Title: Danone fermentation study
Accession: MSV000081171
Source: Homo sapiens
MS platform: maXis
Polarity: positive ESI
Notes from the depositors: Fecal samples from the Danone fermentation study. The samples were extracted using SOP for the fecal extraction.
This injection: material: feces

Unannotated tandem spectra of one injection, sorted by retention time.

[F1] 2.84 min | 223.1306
big peaks (over 25%): [223.132]
small peaks (up to 5%): [160.088,171.081,165.035,127.075,163.129,207.183,102.026,107.051,208.029]

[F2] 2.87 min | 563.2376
big peaks (over 25%): [563.237,319.108,337.102,263.081]
mid-size peaks (5 to 25%): [267.154,321.127,247.097,245.073,301.100,249.105]

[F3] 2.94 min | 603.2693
big peaks (over 25%): [415.164,263.080,245.070]
mid-size peaks (5 to 25%): [416.168,227.059,264.083]
small peaks (up to 5%): [433.175,209.049,246.073,181.050]

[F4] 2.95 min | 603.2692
big peaks (over 25%): [415.164,263.080,245.069]
mid-size peaks (5 to 25%): [416.168,227.059,433.174]
small peaks (up to 5%): [417.166,209.047,264.083,246.072]

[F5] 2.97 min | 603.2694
big peaks (over 25%): [415.164,245.070,263.080]
mid-size peaks (5 to 25%): [416.168,227.060,264.085,433.174,209.048]
small peaks (up to 5%): [116.070,417.172]

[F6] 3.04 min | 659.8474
big peaks (over 25%): [181.050,458.247,279.134,473.236,659.855,351.191]
mid-size peaks (5 to 25%): [376.185,359.167,423.733,316.194]

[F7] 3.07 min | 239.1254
big peaks (over 25%): [239.125]
mid-size peaks (5 to 25%): [220.075,93.068,221.126,162.105,199.086,221.154,226.054,109.028,83.050]

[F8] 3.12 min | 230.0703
big peaks (over 25%): [230.070,105.033,215.023]
mid-size peaks (5 to 25%): [197.012,150.063,149.060,179.002,225.065,207.056,163.028]

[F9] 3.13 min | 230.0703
big peaks (over 25%): [230.071,105.034,215.022]
mid-size peaks (5 to 25%): [197.014,149.060,150.063,179.003,181.038,106.035]
small peaks (up to 5%): [207.054]

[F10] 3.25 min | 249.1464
big peaks (over 25%): [249.145]
small peaks (up to 5%): [207.057,85.066,172.100,223.916,236.088,149.898,229.140,186.097,205.116]

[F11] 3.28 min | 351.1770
big peaks (over 25%): [351.181,235.094]
mid-size peaks (5 to 25%): [333.203,293.137,349.159,349.196,191.060,209.069,251.125,236.100]

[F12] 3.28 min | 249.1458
big peaks (over 25%): [249.144]
mid-size peaks (5 to 25%): [197.010,231.098,190.090,228.068,233.128,201.092,189.125,129.042,125.062]

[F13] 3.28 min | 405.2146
big peaks (over 25%): [125.059,105.035,337.103,149.055,209.066,163.075,183.094,161.062,307.144,332.224]

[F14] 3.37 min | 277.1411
big peaks (over 25%): [277.138]
mid-size peaks (5 to 25%): [105.034,218.122,107.049,241.067,204.108,241.136,124.043,127.058,146.040]

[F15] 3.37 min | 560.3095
big peaks (over 25%): [560.308]
mid-size peaks (5 to 25%): [549.316,557.285,557.826,254.144,549.823,133.087,89.058,177.115,558.285]

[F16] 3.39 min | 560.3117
big peaks (over 25%): [560.311,337.105]
mid-size peaks (5 to 25%): [351.185,177.113,558.342,133.085,347.178,284.137,87.044,291.128]

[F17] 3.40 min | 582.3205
big peaks (over 25%): [582.329]
mid-size peaks (5 to 25%): [579.320,580.346,337.115,177.109,267.156,571.352,144.077,133.090,353.200]

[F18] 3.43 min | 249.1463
big peaks (over 25%): [249.147]
mid-size peaks (5 to 25%): [182.069,162.072]
small peaks (up to 5%): [215.026,226.022,202.082,159.050,138.048,159.034,138.984]

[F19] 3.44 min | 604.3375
big peaks (over 25%): [604.340]
mid-size peaks (5 to 25%): [602.391,337.102,602.338,601.867,593.358,365.198,166.094,267.157,391.176]

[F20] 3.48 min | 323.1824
big peaks (over 25%): [323.182]
mid-size peaks (5 to 25%): [321.169,321.127]
small peaks (up to 5%): [267.140,113.062,126.025,101.061,307.191,305.178,259.171]

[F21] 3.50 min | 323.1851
big peaks (over 25%): [321.173,97.064,249.138,167.046,123.041,213.160,207.140,181.085,282.112,172.951]

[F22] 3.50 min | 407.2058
big peaks (over 25%): [407.202,251.124]
mid-size peaks (5 to 25%): [405.196,263.125,207.142,113.059,389.189,235.125]
small peaks (up to 5%): [391.213,233.112]

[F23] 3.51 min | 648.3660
big peaks (over 25%): [337.104]
mid-size peaks (5 to 25%): [648.363,338.107,646.387]
small peaks (up to 5%): [133.088,335.193,339.113,337.039,419.250,405.145]

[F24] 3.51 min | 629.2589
big peaks (over 25%): [151.039]
mid-size peaks (5 to 25%): [281.154,313.092,338.105,107.052,145.057,347.147,133.087,169.051,407.188]

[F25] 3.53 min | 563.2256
big peaks (over 25%): [337.105,249.111]
mid-size peaks (5 to 25%): [338.107,561.268,87.047]
small peaks (up to 5%): [144.080,335.153,563.218,213.024,233.080]

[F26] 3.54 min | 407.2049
big peaks (over 25%): [407.206,405.188,251.128,405.232]
mid-size peaks (5 to 25%): [252.125,405.097,195.110,294.143,393.191,293.133]

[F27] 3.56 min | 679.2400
big peaks (over 25%): [365.136,679.234,337.104,366.139]
mid-size peaks (5 to 25%): [365.197,351.224,367.211,133.094,261.073,361.887]

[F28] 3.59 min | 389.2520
big peaks (over 25%): [389.250,217.081]
mid-size peaks (5 to 25%): [235.093,167.071,189.083,387.231,373.104,277.186]
small peaks (up to 5%): [265.092,303.164]

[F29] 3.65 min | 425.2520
big peaks (over 25%): [425.255,423.240]
mid-size peaks (5 to 25%): [423.196,391.238,207.096,169.091,389.199,423.158,339.149,390.194]

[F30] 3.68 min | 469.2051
big peaks (over 25%): [469.202,467.266]
mid-size peaks (5 to 25%): [467.228,466.281,308.097,334.102,251.124,466.202,235.136,137.062]

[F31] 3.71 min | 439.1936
big peaks (over 25%): [439.194,437.283,437.249]
mid-size peaks (5 to 25%): [436.237,401.272,436.270,264.131,298.199,379.036,161.123]

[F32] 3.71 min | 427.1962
big peaks (over 25%): [427.196,425.221]
mid-size peaks (5 to 25%): [425.184,111.078,371.225,121.070,349.188,267.121,81.071,351.215]

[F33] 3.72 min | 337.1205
big peaks (over 25%): [335.183]
mid-size peaks (5 to 25%): [267.153,231.091]
small peaks (up to 5%): [113.064,312.087,209.119,203.112,278.914,317.929,149.095]

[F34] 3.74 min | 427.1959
big peaks (over 25%): [427.191,425.223]
mid-size peaks (5 to 25%): [425.140,201.093,209.028,371.180,223.071,376.182,391.250]
small peaks (up to 5%): [283.024]

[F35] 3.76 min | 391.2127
big peaks (over 25%): [391.210,373.222]
mid-size peaks (5 to 25%): [389.190,213.113,175.097,231.123,217.142,171.103,227.125,189.116]

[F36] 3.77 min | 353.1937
big peaks (over 25%): [351.212,353.195,351.177]
mid-size peaks (5 to 25%): [351.148,334.201,293.181,225.076,316.193,177.112,233.088]

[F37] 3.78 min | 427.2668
big peaks (over 25%): [427.268,425.215]
small peaks (up to 5%): [85.065,151.113,259.130,408.248,249.065,221.115,355.206,373.387]

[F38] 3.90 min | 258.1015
big peaks (over 25%): [258.102,164.078,163.075,215.023]
mid-size peaks (5 to 25%): [105.036,197.011,239.126,211.029,160.994,179.007]

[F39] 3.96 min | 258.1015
big peaks (over 25%): [258.102,163.074,215.023,197.013,164.080,105.034]
mid-size peaks (5 to 25%): [197.084,206.089,209.065,179.001]

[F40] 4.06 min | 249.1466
big peaks (over 25%): [249.143]
mid-size peaks (5 to 25%): [227.132,125.091,206.064,89.886,247.089,167.028,109.065,81.068,198.087]

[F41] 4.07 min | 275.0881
big peaks (over 25%): [275.085]
mid-size peaks (5 to 25%): [198.223,142.058,119.084,256.243,241.076,255.083,271.123,97.101,118.965]

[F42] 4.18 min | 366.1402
big peaks (over 25%): [366.140]
mid-size peaks (5 to 25%): [165.073,364.186,349.207,284.944,179.115,183.102,243.099,231.176,267.165]

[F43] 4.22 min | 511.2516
big peaks (over 25%): [511.253]
mid-size peaks (5 to 25%): [509.283,509.231,372.187,209.148,283.155,245.140,492.245,145.098,509.195]

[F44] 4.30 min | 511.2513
big peaks (over 25%): [511.252,509.276]
mid-size peaks (5 to 25%): [509.318,509.240,508.342,261.233,304.122,80.112,267.086,247.085]

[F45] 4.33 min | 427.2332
big peaks (over 25%): [427.233,425.254,425.213]
mid-size peaks (5 to 25%): [227.127,167.099,159.116,409.248,411.229,393.236,151.109]

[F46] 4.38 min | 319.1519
big peaks (over 25%): [319.151]
mid-size peaks (5 to 25%): [197.119,300.161,227.058,107.073,219.131,149.061,151.067,282.231]
small peaks (up to 5%): [147.095]

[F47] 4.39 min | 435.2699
big peaks (over 25%): [435.271]
mid-size peaks (5 to 25%): [433.253,433.220]
small peaks (up to 5%): [314.121,245.135,375.179,265.146,209.078,197.048,338.200]

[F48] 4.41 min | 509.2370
big peaks (over 25%): [509.234,507.293,507.265]
mid-size peaks (5 to 25%): [507.211,506.293,506.332,361.211,251.124,471.064,163.111]

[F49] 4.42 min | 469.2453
big peaks (over 25%): [469.240]
mid-size peaks (5 to 25%): [467.259,227.130,261.104,283.155,233.081,451.229,123.045,125.096,467.301]

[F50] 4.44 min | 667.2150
big peaks (over 25%): [353.099,337.105]
mid-size peaks (5 to 25%): [354.103,338.111]
small peaks (up to 5%): [337.201,355.105,353.233,665.352,335.183]

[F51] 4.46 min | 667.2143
big peaks (over 25%): [353.100,337.103]
mid-size peaks (5 to 25%): [354.104,338.110,355.107,665.404]
small peaks (up to 5%): [665.343,353.032,339.112,296.243]

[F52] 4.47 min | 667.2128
big peaks (over 25%): [353.099,337.104]
mid-size peaks (5 to 25%): [354.106,338.105,665.424,665.348,351.214]
small peaks (up to 5%): [355.201,665.086,438.663]

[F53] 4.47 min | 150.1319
big peaks (over 25%): [135.102,105.034,134.098]
mid-size peaks (5 to 25%): [136.109,139.031,119.071,140.955,81.050,91.055,120.082]

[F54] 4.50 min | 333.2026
big peaks (over 25%): [149.059,333.207]
mid-size peaks (5 to 25%): [150.062,331.187,143.105,105.035,165.049,295.231,121.030,149.097]

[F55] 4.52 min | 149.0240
big peaks (over 25%): [149.022,105.034,135.104]
mid-size peaks (5 to 25%): [121.027,134.092]

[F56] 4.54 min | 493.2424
big peaks (over 25%): [493.241]
mid-size peaks (5 to 25%): [491.256,491.284,249.112,455.294,373.195,163.056,329.141,473.227,248.778]

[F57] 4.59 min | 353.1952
big peaks (over 25%): [353.196,351.219]
mid-size peaks (5 to 25%): [335.218,351.180,337.204,319.186,351.261,230.117,289.227,336.246]

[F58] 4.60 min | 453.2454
big peaks (over 25%): [453.246]
mid-size peaks (5 to 25%): [451.265]
small peaks (up to 5%): [227.128,189.115,450.320,337.199,247.185,311.194,419.243,207.149]

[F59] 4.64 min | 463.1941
big peaks (over 25%): [463.195]
mid-size peaks (5 to 25%): [461.257,239.087]
small peaks (up to 5%): [445.929,249.120,281.198,461.297,242.149,442.241,126.062]

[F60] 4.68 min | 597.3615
big peaks (over 25%): [597.358,595.318,594.363]
mid-size peaks (5 to 25%): [293.200,594.330,337.106,351.214,283.155,121.103,577.379]

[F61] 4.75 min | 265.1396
big peaks (over 25%): [265.141]
mid-size peaks (5 to 25%): [95.086,221.220,85.066,121.104,234.123,197.017]
small peaks (up to 5%): [244.097,236.078,218.966]

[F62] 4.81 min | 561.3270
big peaks (over 25%): [543.316,373.221,355.211,525.310,387.237,401.216,227.124,125.096]
mid-size peaks (5 to 25%): [369.229,559.331]

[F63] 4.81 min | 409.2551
big peaks (over 25%): [409.256]
mid-size peaks (5 to 25%): [407.237,407.194,173.096,343.142]
small peaks (up to 5%): [290.991,359.888,329.204,95.087,223.150]

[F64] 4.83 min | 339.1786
big peaks (over 25%): [337.105]
mid-size peaks (5 to 25%): [339.183]
small peaks (up to 5%): [337.206]

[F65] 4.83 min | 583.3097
big peaks (over 25%): [583.313,581.319]
mid-size peaks (5 to 25%): [337.101,580.346,581.254,395.225,285.147,536.042,103.065,264.101]

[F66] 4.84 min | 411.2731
big peaks (over 25%): [411.273,409.258]
mid-size peaks (5 to 25%): [409.215,217.085,143.091,259.149,375.215,255.179,183.103,123.039]

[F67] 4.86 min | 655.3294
big peaks (over 25%): [337.104,655.329,338.104]
mid-size peaks (5 to 25%): [653.353,339.111,437.211,467.230,652.306,637.287,164.111]

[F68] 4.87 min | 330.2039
big peaks (over 25%): [149.059,330.200]
mid-size peaks (5 to 25%): [189.113,171.106,195.136,105.035,187.096,131.088,293.088,320.198]

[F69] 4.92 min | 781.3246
big peaks (over 25%): [781.332,721.312,777.435,117.071]
mid-size peaks (5 to 25%): [779.473,779.410,439.233,474.032,661.277,357.198]

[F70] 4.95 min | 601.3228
big peaks (over 25%): [227.126,583.312,413.220,584.317,365.135,415.233,123.077,189.116]
mid-size peaks (5 to 25%): [397.221,598.360]

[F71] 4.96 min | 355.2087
big peaks (over 25%): [355.209]
mid-size peaks (5 to 25%): [149.060,191.070,165.094,292.201,353.191]
small peaks (up to 5%): [147.047,211.083,295.041,216.973]

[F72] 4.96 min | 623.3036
big peaks (over 25%): [623.304,621.417]
mid-size peaks (5 to 25%): [621.366,209.080,435.206,437.217,620.381,351.214,303.173,308.090]

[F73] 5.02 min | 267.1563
big peaks (over 25%): [267.156]
mid-size peaks (5 to 25%): [93.070,265.153,153.097,192.082,211.038,257.061,259.148,165.077,260.087]

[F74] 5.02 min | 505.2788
big peaks (over 25%): [503.351,505.279,503.296]
mid-size peaks (5 to 25%): [502.302,503.081,273.150,417.214,125.094,211.106,271.061]

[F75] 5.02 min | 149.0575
big peaks (over 25%): [149.059]
mid-size peaks (5 to 25%): [135.103,105.034,105.011,120.085]
small peaks (up to 5%): [117.054,118.062]

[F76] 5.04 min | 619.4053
big peaks (over 25%): [619.400,337.105]
mid-size peaks (5 to 25%): [617.369,227.127,365.137,617.306,338.102,393.227,305.172,171.104]

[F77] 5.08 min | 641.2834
big peaks (over 25%): [641.283]
mid-size peaks (5 to 25%): [453.180,263.078,337.103,245.069,471.199,227.127,227.059,301.095,454.184]

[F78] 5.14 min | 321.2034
big peaks (over 25%): [321.206]
mid-size peaks (5 to 25%): [259.167,319.149,319.188,250.145,293.055,196.111,270.724,109.067]
small peaks (up to 5%): [263.079]

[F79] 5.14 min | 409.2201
big peaks (over 25%): [409.220,407.243]
mid-size peaks (5 to 25%): [127.080,316.277,357.225,249.151,245.068,246.227,257.966,148.087]

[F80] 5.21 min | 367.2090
big peaks (over 25%): [365.133,365.227,367.207]
mid-size peaks (5 to 25%): [365.179,243.100]
small peaks (up to 5%): [365.086,249.142,250.150,322.151,329.260]

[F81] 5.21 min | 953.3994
big peaks (over 25%): [953.408]
mid-size peaks (5 to 25%): [893.384,169.083,329.095,834.361,261.159,391.231,431.152,799.524,311.258]

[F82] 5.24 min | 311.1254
big peaks (over 25%): [149.060]
mid-size peaks (5 to 25%): [311.124,105.035,249.219,293.206,107.085,294.216]
small peaks (up to 5%): [95.085,309.133,275.207]

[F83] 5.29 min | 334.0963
big peaks (over 25%): [149.059]
mid-size peaks (5 to 25%): [334.097,150.063,105.034]
small peaks (up to 5%): [215.023,197.012,179.002]

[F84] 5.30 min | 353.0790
big peaks (over 25%): [149.059,351.081,351.119]
mid-size peaks (5 to 25%): [353.076,351.221,105.035,150.067,290.115,166.110,215.022]

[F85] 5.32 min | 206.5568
big peaks (over 25%): [105.034,197.010,195.048]
mid-size peaks (5 to 25%): [77.037,179.001,160.986,204.047,195.007,165.111,108.976]

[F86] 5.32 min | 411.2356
big peaks (over 25%): [411.237,149.059]
mid-size peaks (5 to 25%): [409.272,223.125,293.183,393.357,377.163,357.296,371.076,394.247]

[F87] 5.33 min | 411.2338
big peaks (over 25%): [411.233]
mid-size peaks (5 to 25%): [149.060,409.262,211.095,189.114,409.214,133.064]
small peaks (up to 5%): [201.146,123.043,155.088]

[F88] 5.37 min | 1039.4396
big peaks (over 25%): [1039.435]
mid-size peaks (5 to 25%): [979.418,337.105,1012.364,469.250,800.349,980.436,919.399,133.095,478.271]

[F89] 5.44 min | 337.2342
big peaks (over 25%): [337.235]
mid-size peaks (5 to 25%): [335.216]

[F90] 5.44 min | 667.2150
big peaks (over 25%): [337.105]
mid-size peaks (5 to 25%): [338.108,339.252,353.098,337.235,373.228,233.080]
small peaks (up to 5%): [664.339,337.030,665.356]

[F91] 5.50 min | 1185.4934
big peaks (over 25%): [1185.497]
mid-size peaks (5 to 25%): [1125.462,1065.465,1005.431,1126.484,945.421,182.104,216.143,623.316,946.408]

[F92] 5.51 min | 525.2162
big peaks (over 25%): [525.209,523.319]
mid-size peaks (5 to 25%): [505.350,117.068,157.079,209.076,409.129,337.249,302.180,281.244]

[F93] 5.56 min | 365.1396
big peaks (over 25%): [365.136]
small peaks (up to 5%): [251.162,363.216,81.070,135.080,191.084,319.212,332.186,211.146,243.093]

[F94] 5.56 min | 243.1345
big peaks (over 25%): [243.137]
mid-size peaks (5 to 25%): [107.012,226.159,197.076,123.079,129.039,205.013,190.061,105.032,114.097]

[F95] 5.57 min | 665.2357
big peaks (over 25%): [351.120,337.103]
mid-size peaks (5 to 25%): [352.122,338.108,663.384]
small peaks (up to 5%): [353.133,663.357,353.241,357.153,293.073]

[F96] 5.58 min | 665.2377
big peaks (over 25%): [351.121,337.104]
mid-size peaks (5 to 25%): [352.127,338.109]
small peaks (up to 5%): [351.229,663.340,349.200,663.408,335.226,351.066]

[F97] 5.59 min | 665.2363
big peaks (over 25%): [351.118,337.104]
mid-size peaks (5 to 25%): [352.124,338.108]
small peaks (up to 5%): [337.049,663.393,336.906,161.100]

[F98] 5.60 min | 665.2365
big peaks (over 25%): [337.104,351.119]
mid-size peaks (5 to 25%): [338.109,352.122,663.426,339.107,353.129]
small peaks (up to 5%): [663.367,351.058,662.415]

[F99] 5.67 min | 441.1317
big peaks (over 25%): [441.131]
mid-size peaks (5 to 25%): [439.200,307.184,135.110,430.231,267.195,205.081,346.029,346.320,183.066]

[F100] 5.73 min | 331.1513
big peaks (over 25%): [149.060]
mid-size peaks (5 to 25%): [85.030,329.174,329.109,83.087,218.871,298.152,105.035,295.133,261.233]

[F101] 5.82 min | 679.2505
big peaks (over 25%): [337.104,365.136]
mid-size peaks (5 to 25%): [338.106,366.140]
small peaks (up to 5%): [339.110,367.142]

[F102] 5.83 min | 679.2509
big peaks (over 25%): [337.104,365.136]
mid-size peaks (5 to 25%): [338.109,366.139,676.400]
small peaks (up to 5%): [339.110]

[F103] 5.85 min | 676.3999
big peaks (over 25%): [337.105,365.135]
mid-size peaks (5 to 25%): [338.109,366.142]
small peaks (up to 5%): [676.403,335.217,441.134,673.359]

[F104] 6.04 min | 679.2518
big peaks (over 25%): [365.135,337.105]
mid-size peaks (5 to 25%): [366.140,338.107]
small peaks (up to 5%): [654.719,89.060,177.110,367.144]

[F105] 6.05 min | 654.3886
big peaks (over 25%): [654.386,652.732,652.397]
mid-size peaks (5 to 25%): [337.104,365.137,133.085,646.721,144.077,451.227,89.059]

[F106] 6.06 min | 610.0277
big peaks (over 25%): [610.025]
mid-size peaks (5 to 25%): [608.370,89.060,133.086,177.110]
small peaks (up to 5%): [407.206,603.026,210.120,166.090,608.016]

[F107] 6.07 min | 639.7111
big peaks (over 25%): [639.710]
mid-size peaks (5 to 25%): [637.726,638.062,133.085,177.113,89.061,637.388,343.226,188.100,232.125]

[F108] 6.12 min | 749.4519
big peaks (over 25%): [749.449]
mid-size peaks (5 to 25%): [746.974,747.475]
small peaks (up to 5%): [133.086,89.061,247.206,291.232,144.077,738.451,177.112]

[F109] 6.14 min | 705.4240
big peaks (over 25%): [705.424,702.946]
mid-size peaks (5 to 25%): [703.448]
small peaks (up to 5%): [365.136,694.431,133.086,89.059,177.112,694.932,291.231]

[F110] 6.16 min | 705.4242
big peaks (over 25%): [705.424]
mid-size peaks (5 to 25%): [702.945,703.448,365.135]
small peaks (up to 5%): [133.085,694.433,247.206,89.060,177.112,121.064]

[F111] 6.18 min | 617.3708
big peaks (over 25%): [617.370]
mid-size peaks (5 to 25%): [614.895,615.394]
small peaks (up to 5%): [133.085,606.377,89.061,177.114,606.883,221.138,291.231]

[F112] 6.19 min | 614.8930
big peaks (over 25%): [614.895,89.061]
mid-size peaks (5 to 25%): [177.113,133.085,606.879,291.228,606.386,451.235,144.076,221.136]

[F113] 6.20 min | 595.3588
big peaks (over 25%): [595.359]
mid-size peaks (5 to 25%): [593.382,592.883,89.061]
small peaks (up to 5%): [133.087,584.367,584.867,177.112,221.139,592.834]

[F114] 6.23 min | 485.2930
big peaks (over 25%): [485.291]
mid-size peaks (5 to 25%): [483.317]
small peaks (up to 5%): [89.061,411.234,482.804,177.112,85.101,133.084,165.092,291.234]

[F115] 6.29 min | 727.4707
big peaks (over 25%): [727.460]
small peaks (up to 5%): [725.455,723.501,133.085,690.421,724.472,641.360,319.229,341.203,725.959]

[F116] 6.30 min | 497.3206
big peaks (over 25%): [497.320]
mid-size peaks (5 to 25%): [133.085,495.309,89.063]
small peaks (up to 5%): [188.108,375.186,199.100,178.114,395.230,166.091]

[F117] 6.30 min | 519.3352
big peaks (over 25%): [517.372,519.334]
mid-size peaks (5 to 25%): [133.088]
small peaks (up to 5%): [85.101,89.059,508.339,166.088,210.115,177.110,113.131]

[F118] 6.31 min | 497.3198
big peaks (over 25%): [497.321]
mid-size peaks (5 to 25%): [133.086,89.059,199.128,99.116,177.114]
small peaks (up to 5%): [395.221,85.102,188.106,495.343]
